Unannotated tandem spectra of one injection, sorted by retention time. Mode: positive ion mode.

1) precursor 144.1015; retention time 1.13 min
- (88.9516 41)
- (115.0522 100)
- (115.1191 10)
- (116.0629 38)
- (116.9308 42)
- (117.0578 41)
- (142.0655 23)
- (144.0988 41)

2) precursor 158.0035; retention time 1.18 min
- (54.0393 72)
- (88.9535 90)
- (97.9559 100)
- (106.9657 62)
- (107.0022 95)
- (107.9623 61)
- (108.9947 80)
- (115.0593 72)
- (115.9685 70)
- (116.9779 66)
- (124.9730 77)
- (126.9737 69)
- (134.9416 72)
- (136.9361 75)
- (139.1155 79)
- (144.0853 54)
- (144.9722 56)
- (152.9541 62)

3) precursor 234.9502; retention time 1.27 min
- (105.0699 55)
- (117.0663 33)
- (121.9466 47)
- (134.9425 47)
- (146.0380 46)
- (151.9292 43)
- (153.0180 34)
- (155.0585 36)
- (157.9544 39)
- (161.9011 37)
- (175.1356 42)
- (178.0663 49)
- (181.9196 39)
- (193.9319 40)
- (198.9263 100)
- (199.9287 28)
- (208.9209 50)
- (216.9356 62)

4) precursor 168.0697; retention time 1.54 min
- (97.9580 16)
- (116.9303 100)
- (117.9295 19)
- (124.9744 48)
- (134.9405 32)

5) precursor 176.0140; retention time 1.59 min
- (71.9393 28)
- (106.9902 27)
- (116.9829 25)
- (120.9536 24)
- (128.0664 23)
- (128.1069 37)
- (138.9501 100)
- (138.9680 61)
- (139.9622 25)
- (140.9590 37)
- (140.9861 25)
- (142.9854 26)
- (156.9653 25)
- (157.9628 34)
- (167.9492 26)
- (171.0276 28)
- (174.0657 23)
- (174.1123 69)

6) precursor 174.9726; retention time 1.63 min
- (97.9560 17)
- (105.9062 38)
- (106.9596 50)
- (106.9864 33)
- (116.9782 44)
- (120.9511 32)
- (122.9467 27)
- (122.9952 28)
- (123.9440 25)
- (129.0659 34)
- (134.9104 30)
- (138.9501 100)
- (139.9479 32)
- (148.9729 35)
- (156.9638 75)
- (157.9596 68)
- (163.9746 41)
- (174.9711 36)

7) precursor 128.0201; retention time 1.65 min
- (54.7644 6)
- (71.3393 6)
- (116.9310 100)

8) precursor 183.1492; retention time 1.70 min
- (88.9510 50)
- (98.9609 51)
- (101.9523 45)
- (106.0702 34)
- (106.9614 52)
- (112.9577 34)
- (115.9678 49)
- (117.9775 35)
- (120.9532 100)
- (123.0815 50)
- (124.9701 50)
- (126.9656 70)
- (133.9735 51)
- (134.9452 50)
- (136.9782 47)
- (148.9464 35)
- (156.9632 45)
- (168.0910 45)

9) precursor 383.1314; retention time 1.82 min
- (143.9912 27)
- (149.0603 32)
- (158.9037 36)
- (193.0295 31)
- (221.0163 54)
- (223.0295 88)
- (223.1311 29)
- (225.0311 100)
- (244.8770 40)
- (245.8841 28)
- (249.0182 37)
- (254.8819 39)
- (261.0517 28)
- (310.3677 52)
- (319.3774 39)
- (322.7942 29)
- (331.2200 38)
- (354.8842 28)

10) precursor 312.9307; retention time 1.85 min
- (135.0444 27)
- (138.9207 41)
- (153.0576 33)
- (155.0041 48)
- (156.9530 31)
- (200.9801 43)
- (212.9277 45)
- (243.8721 35)
- (248.9272 54)
- (258.8952 28)
- (260.9168 32)
- (261.9241 29)
- (276.9042 100)
- (278.8994 42)
- (284.1593 28)
- (294.9143 40)
- (296.9116 34)
- (311.1398 30)

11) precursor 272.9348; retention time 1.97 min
- (123.0838 37)
- (134.9360 34)
- (140.0141 38)
- (144.0844 100)
- (145.0852 20)
- (156.9733 49)
- (182.9337 60)
- (190.9038 20)
- (198.9259 35)
- (200.9466 34)
- (210.9432 45)
- (222.0715 6)
- (230.9259 38)
- (234.9490 23)
- (243.9161 16)
- (244.9835 41)
- (245.9315 17)
- (252.9636 39)

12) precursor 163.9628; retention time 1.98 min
- (59.9320 41)
- (106.0725 37)
- (116.0504 53)
- (118.0703 33)
- (119.9202 100)
- (124.0752 46)
- (133.0676 24)

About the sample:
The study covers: Acropora, Porites
Mass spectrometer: maXis
This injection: material: coral or algae tissue disc; transect sample: A; method: maXis qTOF positive mode; setting: Starbuck island; extract: 70% methanol
Data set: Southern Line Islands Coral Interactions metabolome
